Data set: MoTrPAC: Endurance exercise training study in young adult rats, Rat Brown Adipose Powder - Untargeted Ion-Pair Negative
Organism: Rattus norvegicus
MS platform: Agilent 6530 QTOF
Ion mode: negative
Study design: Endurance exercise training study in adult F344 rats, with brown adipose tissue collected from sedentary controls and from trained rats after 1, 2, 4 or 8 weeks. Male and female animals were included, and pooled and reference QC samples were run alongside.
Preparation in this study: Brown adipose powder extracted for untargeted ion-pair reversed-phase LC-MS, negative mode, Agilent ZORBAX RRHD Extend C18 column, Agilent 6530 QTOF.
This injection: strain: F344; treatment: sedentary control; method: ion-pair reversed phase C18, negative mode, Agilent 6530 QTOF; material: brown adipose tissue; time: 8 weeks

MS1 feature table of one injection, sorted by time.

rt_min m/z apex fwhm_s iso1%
15.15 765.341 2.1e3 6 -
15.16 571.854 8.5e3 12 -
15.16 982.207 8.2e3 6 35
15.16 656.831 7.5e3 13 -
15.16 486.877 6.9e3 14 -
15.16 1067.185 6.1e3 5 32
15.16 473.231 4.5e3 5 -
15.16 607.261 4.5e3 5 -
15.16 480.309 2.3e3 5 -
15.16 592.327 2.3e3 5 -
15.18 381.232 9.9e3 5 -
15.18 509.155 7.6e3 11 -
15.18 594.132 6.3e3 11 21
15.18 826.786 5.5e3 11 -
15.18 679.110 5.1e3 11 -
15.18 572.305 4.7e3 4 -
15.18 911.764 4.1e3 12 -
15.18 996.743 3.5e3 10 -
15.18 593.368 3.5e3 4 45
15.18 656.366 3.4e3 5 46
15.18 574.332 3.3e3 6 -
15.18 316.921 3.1e3 15 -
15.18 849.065 2.7e3 11 -
15.18 919.509 2.2e3 9 -
15.18 1166.694 2.1e3 11 -
15.20 741.809 7.4e3 12 -
15.20 594.269 4.5e3 5 -
15.20 570.324 3.5e3 9 -
15.20 297.243 3.3e3 6 27
15.20 934.042 2.9e3 11 -
15.20 1081.719 2.6e3 11 -
15.21 549.320 7.1e3 7 31
15.21 231.944 4.6e3 13 -
15.21 593.305 4.2e3 5 -
15.21 1141.145 3.4e3 5 -
15.21 438.269 2.7e3 4 -
15.21 801.529 2.5e3 5 -
15.23 458.349 8.8e3 5 28
15.23 886.212 7.7e3 6 34
15.23 461.324 7.5e3 5 30
15.23 923.654 7.1e3 4 39
15.23 971.189 6.4e3 5 34
15.23 425.258 6.0e3 5 38
15.23 648.250 5.8e3 5 -
15.23 1056.167 5.0e3 4 -
15.23 161.093 4.7e3 5 -
15.23 502.294 4.5e3 6 -
15.23 398.328 3.8e3 5 -
15.23 1030.612 3.7e3 4 43
15.23 719.275 3.3e3 4 -
15.23 205.083 3.2e3 6 -
15.23 804.251 3.0e3 5 -
15.23 940.624 2.9e3 4 -
15.23 673.369 2.7e3 4 -
15.23 1008.632 2.6e3 4 -
15.23 692.316 2.5e3 6 -
15.23 787.514 2.5e3 4 45
15.23 889.228 2.3e3 4 -
15.25 753.293 8.8e3 3 26
15.25 604.363 7.5e3 5 -
15.25 838.269 7.2e3 4 -
15.25 923.245 5.5e3 4 -
15.25 687.384 5.5e3 5 38
15.25 733.226 4.6e3 4 -
15.25 543.327 4.4e3 5 -
15.25 1093.198 3.6e3 5 -
15.25 1008.221 3.2e3 5 -
15.25 684.410 2.6e3 5 -
15.25 386.195 2.2e3 5 -
15.25 540.350 2.2e3 5 -
15.26 924.370 9.6e3 5 47
15.26 469.284 4.6e3 6 -
15.26 792.187 3.5e3 3 -
15.26 460.284 3.4e3 5 -
15.26 1126.612 2.4e3 5 50
15.28 1078.667 9.2e3 4 48
15.28 1019.650 6.5e3 5 63
15.28 622.234 5.7e3 5 37
15.28 707.209 3.8e3 4 -
15.28 974.628 3.4e3 4 -
15.28 513.310 3.1e3 4 -
15.28 1041.631 2.7e3 6 66
15.30 1032.588 7.3e3 5 46
15.30 806.502 5.0e3 8 -
15.30 359.220 5.0e3 5 -
15.30 362.195 4.7e3 6 -
15.30 143.992 4.6e3 13 -
15.30 534.281 4.6e3 6 -
15.30 1117.564 3.3e3 5 64
15.30 515.275 3.2e3 5 -
15.31 540.332 6.9e3 6 37
15.31 1134.657 4.9e3 5 74
15.31 1131.677 4.1e3 4 43
15.31 528.474 4.1e3 12 -
15.31 721.327 3.7e3 7 37
15.31 724.302 3.5e3 7 -
15.31 718.353 3.0e3 7 32
15.31 385.270 2.9e3 5 -
15.31 530.304 2.9e3 6 -
15.33 309.205 1.0e4 5 -
15.33 807.508 4.2e3 5 31
15.33 455.411 3.9e3 4 -
15.33 820.516 3.9e3 8 66
15.33 353.216 2.6e3 9 -
15.33 1063.677 2.1e3 4 47
15.33 904.567 2.1e3 5 75
15.35 409.237 8.5e3 7 -
15.35 950.387 7.5e3 6 52
15.35 472.233 6.6e3 7 25
15.35 568.347 5.9e3 7 -
15.35 1067.649 4.0e3 5 79
15.35 502.375 3.9e3 7 44
15.35 505.350 2.6e3 7 -
15.35 590.329 2.6e3 6 -
15.35 982.672 2.3e3 4 -
15.35 299.259 2.3e3 6 -
15.36 351.221 6.5e3 5 -
15.36 1067.186 6.2e3 7 -
15.36 484.365 5.9e3 7 28
15.36 381.248 4.1e3 14 36
15.36 569.345 4.0e3 6 -
15.36 1152.627 3.7e3 5 47
15.36 161.093 3.5e3 6 -
15.36 487.340 3.5e3 6 34
15.36 742.272 3.2e3 6 39
15.36 390.312 2.5e3 50 -
15.36 1094.650 2.4e3 6 -
15.36 424.344 2.1e3 5 -
15.38 413.292 5.6e3 5 -
15.38 684.299 3.9e3 4 -
15.38 704.299 3.5e3 5 24
15.38 1026.320 2.6e3 8 51
15.38 405.224 2.4e3 5 -
15.40 1058.603 9.4e3 5 56
15.40 321.210 8.6e3 5 -
15.40 1143.581 5.0e3 6 73
15.40 541.291 4.0e3 5 56
15.40 966.639 3.2e3 4 57
15.40 645.277 2.1e3 5 -
15.41 957.595 1.0e4 4 49
15.41 818.205 9.5e3 7 28
15.41 1084.620 7.6e3 5 57
15.41 903.182 5.5e3 7 35
15.41 979.576 4.4e3 4 58
15.41 481.306 3.4e3 4 -
15.41 1064.554 3.2e3 4 56
15.41 609.354 3.1e3 7 -
15.41 363.221 2.5e3 6 -
15.43 1104.684 8.7e3 5 61
15.43 665.340 6.3e3 7 43
15.43 1163.646 5.6e3 7 57
15.43 662.366 5.0e3 7 44
15.43 1189.662 4.0e3 5 67
15.43 1169.598 3.9e3 5 68
15.43 988.160 3.8e3 8 42
15.43 1052.336 3.3e3 9 57
15.43 1073.137 3.1e3 6 29
15.43 506.325 3.0e3 6 38
15.43 613.289 2.7e3 7 -
15.43 832.516 2.2e3 7 57
15.45 729.385 7.1e3 5 36
15.45 774.565 6.6e3 4 -
15.45 1093.201 5.5e3 6 37
15.45 748.550 3.4e3 5 41
15.45 435.254 2.7e3 6 -
15.45 1158.113 2.5e3 7 -
15.46 338.195 1.0e4 6 -
15.46 1008.224 7.2e3 6 38
15.46 395.248 6.5e3 4 -
15.46 1178.179 4.8e3 6 27
15.46 821.435 3.4e3 5 -
15.46 633.352 3.4e3 6 45
15.46 435.129 2.3e3 8 -
15.46 420.199 2.2e3 5 -
15.46 417.225 2.1e3 5 -
15.48 911.763 4.8e3 5 -
15.48 848.582 4.4e3 4 65
15.48 996.741 3.7e3 4 -
15.48 1081.717 3.2e3 4 -
15.48 457.401 2.4e3 6 -
15.50 413.291 4.0e3 5 -
15.50 494.214 2.3e3 6 -
15.51 1120.667 4.4e3 5 72
15.51 1179.629 3.6e3 6 53
15.53 241.217 9.6e3 5 -
15.53 1194.163 6.1e3 7 40
15.53 1094.652 6.0e3 6 61
15.53 439.275 5.2e3 5 -
15.53 766.299 4.5e3 5 -
15.53 132.924 3.4e3 25 -
15.53 763.325 2.5e3 5 -
15.55 1058.591 4.8e3 4 -
15.55 483.300 3.4e3 7 -
15.55 518.287 3.4e3 5 40
15.55 1143.569 2.6e3 5 -
15.56 691.216 6.3e3 7 25
15.56 776.193 3.9e3 7 31
15.56 743.446 3.6e3 8 61
15.56 925.540 3.5e3 4 -
15.56 527.327 3.5e3 6 -
15.56 499.278 2.7e3 6 -
15.56 526.459 2.1e3 13 -
15.58 606.239 8.1e3 6 25
15.58 798.565 4.4e3 5 54
15.58 782.569 4.3e3 5 -
15.58 504.310 3.7e3 5 -
15.58 626.306 3.7e3 6 -
15.58 861.171 2.9e3 6 -
15.58 946.148 2.4e3 6 39
15.60 485.145 6.5e3 5 21
15.60 470.214 6.0e3 5 35
15.60 467.239 5.4e3 5 -
15.60 796.259 4.3e3 6 -
15.60 711.281 3.9e3 6 -
15.60 881.237 3.1e3 6 -
15.60 966.213 3.0e3 5 -
15.60 708.396 2.6e3 8 57
15.60 714.432 2.2e3 4 -
15.60 482.169 2.2e3 4 -
15.61 609.351 8.3e3 6 32
15.61 466.295 6.3e3 6 36
15.61 737.487 5.5e3 5 46
15.61 631.260 4.8e3 6 -
15.61 464.288 3.8e3 5 -
15.61 801.216 3.5e3 5 -
15.61 606.377 3.1e3 6 55
15.61 594.342 3.0e3 5 -
15.61 358.297 2.9e3 5 -
15.61 812.583 2.5e3 5 -
15.63 609.277 9.7e3 5 23
15.63 716.240 3.8e3 6 -
15.63 886.194 2.8e3 6 -
15.63 520.313 2.7e3 7 -
15.63 457.317 2.3e3 10 -
15.65 511.305 8.7e3 5 34
15.65 656.315 8.4e3 6 28
15.65 605.455 7.2e3 4 -
15.65 826.271 6.9e3 6 40
15.65 996.224 4.3e3 7 45
15.65 741.293 3.8e3 7 42
15.65 475.245 3.1e3 5 -
15.65 887.189 2.9e3 5 -
15.65 546.289 2.8e3 10 -
15.65 650.369 2.2e3 7 -
15.66 547.278 7.7e3 5 31
15.66 788.582 7.4e3 5 48
15.66 911.246 5.5e3 7 39
15.66 632.257 5.2e3 6 36
15.66 717.234 5.1e3 6 34
15.66 774.566 4.0e3 6 50
15.66 402.298 3.7e3 34 -
15.66 802.211 3.6e3 6 42
15.66 1081.203 2.7e3 7 60
15.66 1166.179 2.7e3 6 61
15.68 241.218 1.0e4 6 20
15.68 461.145 9.8e3 6 22
15.68 663.458 9.5e3 4 -
15.68 443.239 9.1e3 6 28
15.68 666.432 8.9e3 5 27
15.68 449.189 8.4e3 5 -
15.68 680.296 7.0e3 6 30
15.68 299.260 6.3e3 5 -
15.68 883.678 5.7e3 4 58
15.68 609.529 4.1e3 7 43
15.68 765.274 3.5e3 6 28
15.68 972.166 3.2e3 7 -
15.68 850.251 3.0e3 6 33
15.68 561.358 2.8e3 46 -
15.68 495.140 2.6e3 23 -
15.68 458.170 2.4e3 7 -
15.68 531.191 2.3e3 5 -
15.68 748.437 2.2e3 5 -
15.68 528.217 2.2e3 7 -
15.68 525.243 2.2e3 5 -
15.70 868.064 3.4e3 21 28
15.70 567.342 3.2e3 6 -
15.70 580.117 2.2e3 23 -
15.71 996.742 1.1e4 21 -
15.71 316.921 5.5e3 24 -
15.71 1038.018 2.7e3 22 -
15.71 953.041 2.5e3 23 -
15.71 665.094 2.2e3 25 -
15.73 401.899 1.0e4 24 -
15.73 631.473 3.4e3 6 57
15.73 626.348 3.2e3 5 -
15.73 481.124 2.5e3 25 -
15.73 416.283 2.4e3 5 -
15.73 954.252 2.3e3 5 -
15.73 736.056 2.3e3 22 -
15.75 540.367 4.4e3 6 -
15.75 650.265 3.4e3 6 -
15.75 384.313 3.3e3 6 31
15.75 387.287 2.7e3 5 -
15.75 651.079 2.6e3 13 -
15.75 735.243 2.6e3 6 -
15.76 411.252 1.0e4 5 23
15.76 565.287 4.9e3 6 40
15.76 450.299 3.4e3 5 -
15.76 511.158 2.5e3 4 -
15.78 852.613 6.2e3 4 44
15.78 805.439 3.3e3 6 -
15.78 706.313 3.2e3 6 53
15.80 1095.218 9.8e3 8 37
15.80 1180.194 8.7e3 8 35
15.80 1108.715 5.7e3 4 63
15.80 667.355 4.6e3 7 41
15.80 664.383 4.2e3 6 40
15.80 1193.693 3.4e3 6 81
15.80 541.367 2.3e3 8 -
15.83 415.307 6.1e3 5 -
15.83 494.300 5.7e3 84 -
15.83 566.102 2.6e3 24 -
15.83 472.246 2.2e3 4 -
15.83 750.071 2.1e3 23 -
15.85 1081.719 9.3e3 21 10
15.85 974.383 4.5e3 6 48
15.85 1059.362 2.2e3 5 48
15.86 602.349 8.2e3 5 -
15.86 610.373 4.3e3 7 -
15.86 569.358 4.2e3 6 -
15.86 390.310 3.8e3 16 -
15.86 596.355 2.4e3 8 -
15.88 1166.696 7.4e3 21 -
15.88 231.944 5.2e3 24 -
15.88 611.372 3.2e3 7 31
15.88 1122.996 2.9e3 10 -
15.88 877.499 2.1e3 6 41
15.90 250.145 5.4e3 5 -
15.90 715.416 5.2e3 6 47
15.91 1054.350 4.1e3 6 51
15.91 562.359 2.2e3 7 -
15.93 829.265 1.0e4 5 28
15.93 914.242 8.0e3 5 29
15.93 390.226 6.4e3 5 -
15.93 999.220 5.6e3 5 -
15.93 387.252 5.2e3 5 27
15.93 1084.196 5.2e3 5 -
15.93 489.356 4.5e3 8 41
15.93 1169.175 4.4e3 5 -
15.93 426.360 2.1e3 7 -
15.95 905.196 9.6e3 4 28
15.95 486.380 7.8e3 7 30
15.95 990.174 7.5e3 4 37
15.95 970.670 5.6e3 4 53
15.95 1075.151 5.5e3 4 -
15.95 1160.128 4.5e3 4 -
15.95 205.083 3.4e3 5 -
15.96 1173.628 7.2e3 6 42
15.96 961.625 6.3e3 4 59
15.96 543.306 4.5e3 6 -
15.96 647.292 3.4e3 5 -
15.96 983.607 3.2e3 4 -
15.96 1097.697 2.7e3 5 46
15.98 1075.714 5.1e3 6 68
15.98 828.610 4.1e3 4 52
15.98 437.268 3.6e3 8 29
15.98 500.264 2.5e3 8 -
15.98 644.319 2.3e3 7 32
16.00 835.548 5.2e3 6 53
16.00 415.307 3.4e3 5 18
16.00 848.549 3.2e3 9 -
16.01 1190.720 5.6e3 6 51
16.01 749.358 5.1e3 7 43
16.01 834.532 4.5e3 10 -
16.01 752.333 4.1e3 10 -
16.01 1187.742 3.3e3 4 65
16.01 746.383 3.2e3 7 42
16.01 569.366 3.0e3 7 -
16.01 610.406 2.6e3 5 -
16.01 789.445 2.1e3 5 -
16.03 355.265 6.6e3 5 28
16.03 523.327 2.9e3 7 34
16.04 431.354 3.0e3 5 -
16.04 293.249 2.8e3 6 -
16.06 506.326 7.2e3 7 30
16.06 306.252 5.5e3 5 -
16.06 945.578 2.8e3 5 -
16.06 391.253 2.3e3 5 -
16.06 434.170 2.2e3 6 -
16.08 419.240 1.1e4 6 20
16.08 425.189 5.6e3 7 27
16.08 618.433 4.4e3 6 41
16.08 811.678 4.4e3 5 46
16.08 1056.820 3.9e3 5 61
16.08 504.218 2.6e3 7 -
16.09 615.459 8.7e3 5 43
16.09 437.145 7.9e3 7 22
16.09 608.393 3.6e3 7 40
16.09 630.389 2.5e3 5 -
16.09 501.246 2.1e3 6 -
16.11 611.368 7.3e3 7 -
16.11 612.349 6.5e3 5 32
16.11 549.345 4.9e3 6 48
16.13 1180.195 1.0e4 14 36
16.14 528.474 2.3e3 4 -
16.16 537.489 5.6e3 6 37
16.16 559.470 4.1e3 5 38
16.19 416.242 1.0e4 7 23
16.19 413.268 7.0e3 5 29
16.19 854.627 4.0e3 6 58
